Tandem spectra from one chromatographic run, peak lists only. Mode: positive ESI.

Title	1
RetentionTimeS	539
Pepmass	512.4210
m/z       rel_int
211.1322  100
193.1196  31
175.1109  25
165.1284  18
105.0672  17
212.1348  16
213.1413  15
469.3647  14
479.4039  14
151.1110  13
$$$$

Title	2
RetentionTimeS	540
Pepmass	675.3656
m/z       rel_int
365.1333  100
675.3723  94
337.1031  67
283.2625  54
663.4558  38
439.2034  22
383.1404  22
555.4219  21
495.2573  20
327.0797  16
$$$$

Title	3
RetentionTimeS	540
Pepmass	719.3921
m/z       rel_int
719.3988  100
599.4493  19
283.2618  18
717.4983  15
600.4415  12
663.4641  7
309.2789  7
173.1518  5
261.2069  5
501.9438  5
$$$$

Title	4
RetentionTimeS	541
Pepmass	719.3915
m/z       rel_int
719.3955  100
599.4508  24
717.4978  18
600.4502  12
716.5179  12
283.2611  11
640.4474  11
233.1714  10
177.0894  10
142.9371  9
$$$$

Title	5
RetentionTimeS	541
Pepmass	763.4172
m/z       rel_int
763.4240  100
643.4748  33
644.4843  16
267.1168  14
175.1307  13
365.1300  12
326.2517  11
661.4742  10
663.4884  10
759.5524  10
$$$$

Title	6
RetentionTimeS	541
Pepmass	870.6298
m/z       rel_int
868.1588  100
870.6357  86
867.6545  77
868.6569  38
173.1524  23
231.1920  19
117.0914  15
115.1109  10
115.0737  9
255.2327  7
$$$$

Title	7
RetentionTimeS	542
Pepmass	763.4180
m/z       rel_int
763.4260  100
643.4737  32
761.5515  18
283.2635  16
291.2171  11
239.0860  11
661.4855  10
644.4729  10
365.1327  9
759.5363  8
$$$$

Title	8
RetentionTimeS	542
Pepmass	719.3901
m/z       rel_int
719.3985  100
599.4551  36
717.4932  33
283.2615  31
717.5328  21
600.4547  14
295.2624  14
455.8228  13
125.0918  12
209.1943  12
$$$$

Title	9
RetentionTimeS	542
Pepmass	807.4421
m/z       rel_int
807.4479  100
283.2634  40
687.5013  21
804.5697  19
805.5916  13
804.4442  11
805.4976  10
804.6134  9
707.5172  9
214.1490  9
$$$$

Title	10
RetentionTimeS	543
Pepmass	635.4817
m/z       rel_int
635.4835  100
627.4803  30
633.5356  15
117.0904  14
633.4659  14
283.2627  13
629.4535  12
233.1741  11
627.9688  10
632.5848  10
$$$$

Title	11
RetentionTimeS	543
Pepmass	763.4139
m/z       rel_int
763.4248  100
283.2650  35
761.5521  27
643.4716  26
337.1044  14
760.5293  14
284.2673  12
759.5231  12
117.0923  12
760.2122  12
$$$$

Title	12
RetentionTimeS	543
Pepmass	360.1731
m/z       rel_int
163.0744  100
105.0324  25
164.0782  11
$$$$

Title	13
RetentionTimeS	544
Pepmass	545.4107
m/z       rel_int
545.4149  100
261.1479  15
370.7979  9
241.2018  9
265.1936  9
543.3775  8
285.2704  8
152.0755  7
507.4254  7
543.4700  7
$$$$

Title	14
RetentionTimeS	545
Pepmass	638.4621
m/z       rel_int
635.4874  100
638.4697  90
635.9894  70
636.4922  30
173.1529  19
626.9739  17
627.4747  17
627.9816  11
629.9579  10
117.0904  10
$$$$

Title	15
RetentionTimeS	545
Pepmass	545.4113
m/z       rel_int
545.4192  100
543.3566  16
543.3907  13
273.2477  11
193.1139  10
284.2843  10
383.3214  9
543.2730  9
233.1042  9
338.1078  9
$$$$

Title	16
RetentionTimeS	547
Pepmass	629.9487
m/z       rel_int
283.2614  100
627.9783  80
173.1534  78
627.4734  73
626.9737  65
411.3612  56
231.1934  48
629.9512  41
115.1114  28
327.7622  26
$$$$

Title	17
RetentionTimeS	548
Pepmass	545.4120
m/z       rel_int
545.4187  100
263.2258  8
250.1953  7
261.1564  7
141.1082  7
282.2832  7
543.3943  7
119.0843  7
291.2316  7
508.3912  6
$$$$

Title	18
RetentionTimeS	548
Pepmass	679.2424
m/z       rel_int
365.1357  100
337.1043  43
366.1365  27
283.2615  22
338.1058  12
663.4472  11
677.6075  10
284.2655  10
676.6058  9
677.5044  5
$$$$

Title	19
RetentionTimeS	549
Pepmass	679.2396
m/z       rel_int
365.1346  100
337.1033  43
366.1382  23
283.2620  22
676.6096  14
284.2654  8
677.6072  6
338.1068  5
439.1969  5
677.4528  5
$$$$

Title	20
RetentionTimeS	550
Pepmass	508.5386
m/z       rel_int
508.5414  100
465.3874  12
493.3887  12
269.2409  12
149.1015  11
337.9943  10
329.0770  9
208.1087  9
271.2563  9
345.3366  8
$$$$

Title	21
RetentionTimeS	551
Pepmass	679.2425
m/z       rel_int
365.1345  100
337.1035  52
366.1375  34
283.2622  25
338.1067  17
676.6075  14
677.5251  12
151.1086  5
367.1445  5
339.1091  4
$$$$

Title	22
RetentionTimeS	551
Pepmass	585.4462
m/z       rel_int
411.3596  100
283.2628  33
412.3650  26
231.1226  22
413.3659  18
173.1557  17
298.7435  17
183.0967  15
272.1970  15
365.1315  13
$$$$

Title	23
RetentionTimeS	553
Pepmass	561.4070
m/z       rel_int
561.4139  100
559.3926  19
255.2319  14
544.5137  14
269.2441  13
524.4274  13
131.0925  12
125.0963  10
316.7274  10
541.4857  10
$$$$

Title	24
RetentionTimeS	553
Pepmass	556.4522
m/z       rel_int
521.4190  100
209.1184  42
522.4266  36
554.4205  20
539.4306  15
281.0453  15
193.1202  12
177.0947  12
137.0940  12
167.1061  12
$$$$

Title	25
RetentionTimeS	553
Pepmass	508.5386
m/z       rel_int
508.5442  100
366.1377  10
284.2928  10
506.3837  10
177.1256  9
191.1023  9
505.3893  9
241.2081  8
271.2578  8
103.9940  8
$$$$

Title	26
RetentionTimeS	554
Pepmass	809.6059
m/z       rel_int
809.6136  100
283.2615  48
365.1350  16
284.2656  13
233.1724  12
117.0875  12
174.1561  9
805.6985  8
173.1533  8
115.1102  8
$$$$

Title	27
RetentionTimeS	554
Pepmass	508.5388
m/z       rel_int
508.5429  100
256.2680  23
493.3916  16
284.2897  12
337.1039  11
421.9711  9
172.1730  9
465.3809  9
167.1416  8
342.8253  8
$$$$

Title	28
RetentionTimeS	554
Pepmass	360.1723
m/z       rel_int
163.0748  100
105.0335  38
164.0786  12
106.0368  6
$$$$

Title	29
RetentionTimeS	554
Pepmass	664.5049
m/z       rel_int
664.5076  100
661.5361  19
661.6147  13
115.1117  12
175.1273  12
393.2284  12
658.9661  12
662.5121  11
395.3615  10
396.3703  10
$$$$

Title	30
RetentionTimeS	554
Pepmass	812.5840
m/z       rel_int
809.6145  100
810.1131  95
810.6171  68
283.2626  31
365.1347  24
809.6776  23
117.0886  19
808.6901  17
173.1570  15
284.2632  15
$$$$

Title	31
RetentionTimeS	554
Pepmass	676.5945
m/z       rel_int
365.1354  100
337.1031  44
283.2619  22
366.1373  22
676.6032  13
338.1089  5
284.2673  4
$$$$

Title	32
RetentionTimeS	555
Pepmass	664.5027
m/z       rel_int
664.5083  100
173.1553  13
661.5170  10
656.4977  9
661.4410  6
662.4687  6
661.5020  5
662.5366  5
658.4673  5
662.1756  5
$$$$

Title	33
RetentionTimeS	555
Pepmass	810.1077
m/z       rel_int
810.1129  100
283.2629  54
365.1363  20
173.1518  18
284.2684  18
117.0898  18
807.5554  11
231.1913  11
115.1093  9
808.0875  8
$$$$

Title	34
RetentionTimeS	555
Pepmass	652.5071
m/z       rel_int
337.1038  100
379.2481  22
652.5074  21
297.1672  18
361.2349  17
411.3611  13
380.2556  11
650.4839  8
362.2505  8
338.1096  7
$$$$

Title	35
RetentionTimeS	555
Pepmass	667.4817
m/z       rel_int
665.0129  100
664.5087  85
667.4880  83
665.5143  49
173.1551  20
655.9988  18
656.4945  18
117.0911  17
365.1361  13
325.1932  10
$$$$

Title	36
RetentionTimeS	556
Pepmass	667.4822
m/z       rel_int
664.5090  100
667.4877  73
665.0109  66
665.5143  41
117.0908  15
115.1099  11
658.4794  11
173.1522  10
656.4961  9
655.9973  9
$$$$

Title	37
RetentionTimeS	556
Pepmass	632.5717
m/z       rel_int
283.2622  100
632.5783  30
284.2642  30
433.3521  19
341.2661  11
613.4675  9
615.5649  9
412.3546  8
630.4500  7
123.1172  7
$$$$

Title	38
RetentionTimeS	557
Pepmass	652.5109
m/z       rel_int
337.1031  100
411.3598  30
338.1057  19
231.1913  9
283.2631  8
117.0911  8
379.2410  7
465.3335  7
267.1584  7
381.2706  6
$$$$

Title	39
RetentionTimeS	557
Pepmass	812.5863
m/z       rel_int
810.1165  100
812.5950  68
809.6168  60
810.6188  49
173.1532  25
283.2620  13
117.0918  11
115.1105  11
365.1348  10
175.1311  10
$$$$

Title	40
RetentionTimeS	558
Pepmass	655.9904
m/z       rel_int
655.9957  100
173.1530  73
309.2792  48
337.1015  40
231.1940  39
653.5348  32
379.2458  30
401.2278  28
338.1089  27
115.1117  27
$$$$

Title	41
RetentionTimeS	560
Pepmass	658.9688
m/z       rel_int
655.9979  100
656.9986  56
309.2789  53
656.4960  50
173.1525  37
401.2318  36
233.1738  34
231.1952  32
117.0912  27
115.1122  26
$$$$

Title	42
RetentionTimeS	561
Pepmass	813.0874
m/z       rel_int
810.1151  100
809.6116  82
810.6146  66
813.0933  50
115.1118  21
811.1133  20
173.1518  16
117.0905  12
231.1956  12
284.2640  11
$$$$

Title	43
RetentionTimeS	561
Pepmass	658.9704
m/z       rel_int
309.2796  100
655.9922  82
656.4990  70
658.9765  48
656.9995  44
115.1123  42
173.1539  36
347.2829  28
401.2233  28
231.1952  28
$$$$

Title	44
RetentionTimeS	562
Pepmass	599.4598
m/z       rel_int
411.3609  100
412.3642  30
295.1893  15
195.1010  6
296.1945  5
413.3679  5
317.1698  5
277.1797  4
$$$$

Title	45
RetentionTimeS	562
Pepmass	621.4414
m/z       rel_int
621.4471  100
619.5138  11
214.1521  11
295.1915  11
193.1204  9
115.1108  8
183.0981  8
233.1721  8
588.5294  8
175.1299  8
$$$$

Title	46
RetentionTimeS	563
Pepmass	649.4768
m/z       rel_int
337.1046  100
338.1061  18
647.4768  6
647.4402  5
255.2326  4
$$$$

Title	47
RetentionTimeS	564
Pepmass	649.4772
m/z       rel_int
337.1034  100
649.4813  26
338.1078  15
647.4780  9
365.1343  7
647.5876  7
646.5145  7
319.1843  6
646.5559  6
281.2454  4
$$$$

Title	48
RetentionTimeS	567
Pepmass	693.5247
m/z       rel_int
693.5299  100
255.2320  25
309.2743  22
691.5071  21
233.1757  16
691.0172  14
691.5927  13
310.2786  12
691.3580  12
173.1518  11
$$$$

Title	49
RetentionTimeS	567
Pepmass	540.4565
m/z       rel_int
211.1324  100
193.1206  25
522.4869  13
212.1382  13
505.4779  10
175.1128  7
99.0451   6
523.4885  6
133.1001  6
194.1256  6
$$$$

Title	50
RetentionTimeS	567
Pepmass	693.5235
m/z       rel_int
693.5296  100
691.5070  27
381.1132  20
117.0892  18
255.2337  18
337.1033  12
685.5218  12
691.4551  12
679.5213  10
353.0644  10
$$$$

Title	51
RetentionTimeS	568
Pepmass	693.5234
m/z       rel_int
693.5310  100
173.1535  8
691.5120  7
685.5194  6
685.0184  5
233.1749  5
353.0791  4
687.4961  4
691.5842  4
283.2614  4
$$$$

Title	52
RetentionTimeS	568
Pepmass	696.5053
m/z       rel_int
693.5309  100
694.0316  87
696.5109  60
694.5349  35
685.0138  16
309.2821  11
173.1532  10
117.0909  10
233.1746  9
283.2611  9
$$$$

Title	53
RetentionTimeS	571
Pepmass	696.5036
m/z       rel_int
693.5295  100
694.0332  85
696.5107  72
694.5346  38
173.1541  19
117.0900  7
685.5187  7
231.1952  6
685.0198  6
115.1110  5
$$$$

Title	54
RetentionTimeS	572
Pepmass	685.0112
m/z       rel_int
685.0145  100
173.1523  36
298.7411  22
115.1128  21
683.4850  19
682.6193  16
327.7653  15
336.7638  15
337.1018  14
681.5553  14
$$$$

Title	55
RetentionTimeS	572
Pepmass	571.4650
m/z       rel_int
411.3596  100
412.3656  36
109.1008  8
317.2123  7
121.1001  7
133.1011  7
132.0891  6
158.9677  6
289.1385  6
535.4268  6
$$$$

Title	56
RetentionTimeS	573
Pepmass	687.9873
m/z       rel_int
685.5110  100
685.0194  99
173.1528  86
175.1319  39
115.1111  34
269.7200  31
686.0264  28
231.1917  27
301.2141  27
298.7428  27
$$$$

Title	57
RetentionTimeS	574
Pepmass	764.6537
m/z       rel_int
283.2627  100
764.6587  88
284.2663  47
307.2612  17
762.6490  13
761.5186  13
95.0842   12
429.2789  11
761.0295  9
761.5595  8
$$$$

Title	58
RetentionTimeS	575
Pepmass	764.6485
m/z       rel_int
764.6592  100
283.2631  73
284.2648  41
762.6455  15
487.3171  11
761.6622  11
446.2971  9
423.3607  9
407.3004  9
285.2657  8
$$$$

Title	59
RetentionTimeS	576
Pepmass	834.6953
m/z       rel_int
834.7036  100
309.2775  75
310.2834  20
832.6327  18
832.6938  17
365.1360  14
831.5945  13
173.1545  12
273.1917  11
336.2093  11
$$$$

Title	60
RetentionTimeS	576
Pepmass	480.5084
m/z       rel_int
480.5127  100
141.1116  18
337.1081  8
291.0856  8
239.1437  8
228.2351  7
310.1034  7
112.0891  7
153.1242  7
240.1686  7
$$$$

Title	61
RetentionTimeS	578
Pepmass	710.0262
m/z       rel_int
365.1355  100
366.1388  33
309.2772  15
707.5757  7
710.0305  7
367.1399  4
$$$$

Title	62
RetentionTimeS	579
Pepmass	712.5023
m/z       rel_int
309.2786  100
710.0371  82
366.1357  67
709.5349  58
712.5106  44
365.1351  36
310.2818  33
367.1418  26
311.2869  18
710.5377  18
$$$$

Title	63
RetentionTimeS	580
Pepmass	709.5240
m/z       rel_int
365.1347  100
366.1386  21
309.2782  12
709.5338  9
$$$$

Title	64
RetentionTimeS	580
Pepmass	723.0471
m/z       rel_int
283.2610  100
723.0518  90
720.6290  84
284.2655  43
721.3166  40
381.1093  37
721.5345  36
173.1551  25
309.2786  24
720.0431  23
$$$$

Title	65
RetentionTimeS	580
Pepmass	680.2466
m/z       rel_int
365.1357  100
337.1045  45
366.1383  25
338.1080  11
283.2609  5
367.1397  5
$$$$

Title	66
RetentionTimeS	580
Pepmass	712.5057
m/z       rel_int
309.2778  100
709.5356  80
710.0363  71
710.5364  55
366.1391  38
310.2812  32
365.1364  30
367.1386  30
709.5920  15
173.1547  12
$$$$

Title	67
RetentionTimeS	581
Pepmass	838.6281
m/z       rel_int
838.6337  100
309.2759  27
835.7006  26
175.1340  16
834.7046  14
307.2577  13
836.1699  13
115.1111  12
311.2857  12
310.2815  11
$$$$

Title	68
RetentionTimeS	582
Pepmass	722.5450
m/z       rel_int
722.5504  100
283.2621  55
720.6343  36
284.2664  15
381.1094  14
115.1111  13
233.1766  11
720.5552  9
719.6025  8
117.0907  7
$$$$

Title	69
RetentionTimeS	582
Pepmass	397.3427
m/z       rel_int
397.3441  100
395.3631  13
196.1231  11
182.9649  7
351.3069  7
352.3287  7
125.1319  6
153.0750  6
158.9602  6
353.3295  6
$$$$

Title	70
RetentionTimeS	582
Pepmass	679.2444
m/z       rel_int
365.1357  100
337.1045  41
366.1385  16
338.1058  12
283.2617  12
676.6063  10
$$$$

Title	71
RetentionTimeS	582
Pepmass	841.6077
m/z       rel_int
839.1359  100
838.6373  89
841.6147  82
839.6432  47
173.1523  25
115.1098  17
117.0909  16
233.1747  12
619.4566  11
175.1301  11
$$$$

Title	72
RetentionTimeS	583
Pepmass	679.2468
m/z       rel_int
365.1339  100
337.1031  60
366.1380  26
283.2615  15
338.1084  10
367.1383  9
676.6093  8
$$$$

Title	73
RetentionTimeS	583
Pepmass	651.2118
m/z       rel_int
337.1033  100
338.1080  24
309.2766  14
281.2468  11
283.2623  8
256.2367  8
648.5743  7
255.2304  7
151.1112  5
295.1870  5
$$$$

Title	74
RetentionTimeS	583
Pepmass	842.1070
m/z       rel_int
839.1386  100
838.6354  98
839.6373  86
840.1449  69
842.1130  49
115.1102  33
173.1506  25
175.1327  23
117.0896  22
365.1430  18
$$$$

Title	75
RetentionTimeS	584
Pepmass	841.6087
m/z       rel_int
841.6189  100
838.6335  88
839.1355  71
839.6415  52
173.1516  22
115.1089  17
227.2005  13
233.1748  13
231.1945  11
101.0950  7
$$$$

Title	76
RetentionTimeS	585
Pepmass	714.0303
m/z       rel_int
714.0393  100
231.1932  31
173.1521  29
298.7419  28
115.1093  28
177.0910  26
309.2775  23
117.0916  22
327.7566  21
710.5855  20
$$$$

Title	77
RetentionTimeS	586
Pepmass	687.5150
m/z       rel_int
309.2770  100
687.5198  77
310.2820  35
255.2352  21
283.2612  13
684.5653  11
311.2802  8
284.2709  7
366.1385  7
684.4990  7
$$$$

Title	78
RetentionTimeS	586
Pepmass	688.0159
m/z       rel_int
309.2782  100
688.0175  59
283.2621  35
686.5051  25
310.2796  19
684.5419  16
255.2341  14
685.4971  11
686.0296  11
311.2834  8
$$$$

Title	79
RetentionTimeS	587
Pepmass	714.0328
m/z       rel_int
714.0345  100
173.1541  32
712.0862  27
269.7202  25
712.0079  20
710.5869  19
712.5207  19
115.1106  17
177.0906  17
233.1740  17
$$$$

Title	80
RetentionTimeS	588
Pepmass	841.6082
m/z       rel_int
839.1348  100
838.6360  89
841.6122  68
839.6381  64
115.1104  18
173.1529  18
117.0912  14
233.1734  11
231.1966  9
175.1339  8
$$$$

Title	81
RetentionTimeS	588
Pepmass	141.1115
m/z       rel_int
141.1130  100
112.0871  44
98.0721   14
113.0877  8
128.9592  5
99.0762   5
113.1504  4
$$$$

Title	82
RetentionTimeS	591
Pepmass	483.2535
m/z       rel_int
141.1132  100
112.0868  27
480.3996  13
129.9863  9
188.0992  9
365.1349  9
98.0715   9
123.9427  8
265.9617  8
344.9010  8
$$$$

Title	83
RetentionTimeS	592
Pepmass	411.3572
m/z       rel_int
411.3614  100
163.1447  11
256.9734  8
294.9004  8
221.1146  8
363.3021  8
161.0968  8
163.1077  8
185.1280  8
173.9882  7
$$$$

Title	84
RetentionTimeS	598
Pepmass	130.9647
m/z       rel_int
113.9625  100
115.0852  19
111.9670  18
119.0147  10
102.0889  10
112.0028  8
115.9441  8
114.9625  8
121.9652  7
128.9493  6
$$$$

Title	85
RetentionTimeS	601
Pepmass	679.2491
m/z       rel_int
365.1346  100
337.1033  44
366.1377  22
338.1090  10
367.1418  8
$$$$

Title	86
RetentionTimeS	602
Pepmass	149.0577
m/z       rel_int
149.0574  100
105.0332  24
105.0683  12
128.9501  12
106.0344  10
130.0043  9
97.9919   8
111.0759  7
116.9708  7
130.9629  6
$$$$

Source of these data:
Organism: Homo sapiens
Mass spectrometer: maXis
Preparation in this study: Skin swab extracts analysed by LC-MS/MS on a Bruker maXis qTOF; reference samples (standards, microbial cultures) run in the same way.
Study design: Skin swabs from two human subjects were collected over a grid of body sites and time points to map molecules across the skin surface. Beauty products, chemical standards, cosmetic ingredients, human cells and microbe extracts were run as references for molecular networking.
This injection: material: skin swab
Dataset: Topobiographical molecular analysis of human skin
